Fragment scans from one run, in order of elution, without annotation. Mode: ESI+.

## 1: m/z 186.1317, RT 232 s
79.0202;0.12, 93.0683;0.04, 107.0483;0.09, 125.0975;0.10, 145.1066;0.30, 153.0968;0.16, 163.1132;0.99, 164.1177;0.16, 174.9771;0.09, 181.1259;0.76, 182.1245;0.11, 186.1303;1.00

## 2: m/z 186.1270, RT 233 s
89.0393;0.05, 127.0965;0.07, 145.1034;0.13, 163.1134;1.00, 164.1202;0.07, 165.1238;0.05, 181.1249;0.51, 186.1301;0.75

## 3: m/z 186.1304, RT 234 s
75.0289;0.06, 89.0399;0.05, 99.0621;0.03, 118.0546;0.03, 121.1025;0.05, 127.0980;0.08, 145.1061;0.10, 146.0984;0.07, 163.1141;1.00, 164.1145;0.15, 165.1080;0.04, 177.0180;0.06, 181.1243;0.48, 182.1253;0.03, 186.1301;0.64

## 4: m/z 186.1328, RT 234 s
89.0396;0.06, 97.9886;0.07, 101.0415;0.06, 123.1158;0.06, 142.1610;0.06, 145.1031;0.07, 151.9653;0.06, 163.1148;1.00, 164.1180;0.15, 169.1242;0.07, 181.1243;0.55, 186.1302;0.66

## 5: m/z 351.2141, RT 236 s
102.0232;0.02, 186.1457;0.04, 187.0056;0.08, 223.0086;0.01, 227.0524;0.03, 315.1122;0.02, 323.3008;0.03, 335.2839;0.05, 347.7617;0.01, 349.1918;0.03, 351.2133;1.00

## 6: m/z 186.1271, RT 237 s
127.0969;0.04, 143.0821;0.05, 145.1035;0.04, 161.0960;0.06, 163.1147;1.00, 173.8944;0.04, 181.1239;0.22, 181.9462;0.04, 181.9557;0.06, 186.1293;0.47

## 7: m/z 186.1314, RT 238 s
95.0178;0.07, 104.0560;0.03, 107.0510;0.10, 121.0637;0.05, 127.0922;0.07, 134.9626;0.05, 145.1025;0.12, 146.1142;0.06, 157.1178;0.05, 163.1138;1.00, 164.1164;0.17, 165.1103;0.05, 181.1227;0.25, 182.1284;0.07, 186.1315;0.71

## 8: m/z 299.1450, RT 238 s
131.0756;0.06, 191.0840;0.03, 194.0838;0.04, 195.0822;0.08, 199.0797;0.05, 211.0812;0.05, 223.0686;0.11, 237.0911;0.02, 243.1262;0.07, 250.1639;0.05, 257.2587;0.09, 258.2445;0.16, 263.0233;0.07, 263.1909;0.05, 265.2556;0.06, 273.0609;0.09, 279.1552;0.04, 280.1390;0.08, 281.1675;0.11, 297.1490;0.26, 299.1466;1.00

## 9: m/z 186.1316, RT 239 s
75.0257;0.07, 85.0978;0.08, 90.0444;0.16, 103.9302;0.02, 108.0572;0.04, 145.0979;0.35, 163.1147;1.00, 164.1235;0.32, 181.1230;0.27, 182.1064;0.12, 186.1308;0.50

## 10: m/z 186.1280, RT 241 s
116.0560;0.05, 117.9789;0.06, 122.0638;0.04, 127.0926;0.04, 135.0815;0.04, 140.1060;0.05, 145.1061;0.22, 146.1046;0.05, 163.1147;1.00, 164.1136;0.08, 177.0234;0.04, 180.0166;0.03, 181.1246;0.38, 181.9559;0.05, 182.1263;0.14, 186.1314;0.95

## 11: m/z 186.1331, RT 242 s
95.0153;0.04, 99.0618;0.05, 121.0634;0.06, 127.0920;0.06, 145.1023;0.21, 162.0118;0.04, 163.0000;0.07, 163.1139;1.00, 163.9173;0.02, 164.1152;0.09, 167.1010;0.04, 181.1249;0.39, 181.9459;0.04, 181.9864;0.03, 182.1238;0.24, 186.1303;0.87

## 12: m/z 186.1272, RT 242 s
89.0420;0.05, 93.0394;0.06, 99.0610;0.05, 113.9609;0.02, 121.1038;0.04, 127.0967;0.10, 145.1051;0.04, 146.0963;0.04, 161.9977;0.04, 163.1137;1.00, 164.1160;0.14, 167.1455;0.03, 181.1026;0.02, 181.1268;0.22, 182.1259;0.12, 186.1292;0.80

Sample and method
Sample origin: Homo sapiens
Acquired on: maXis
Preparation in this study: Skin swabs extracted and analysed by untargeted LC-MS/MS on a maXis QTOF instrument.
Sample: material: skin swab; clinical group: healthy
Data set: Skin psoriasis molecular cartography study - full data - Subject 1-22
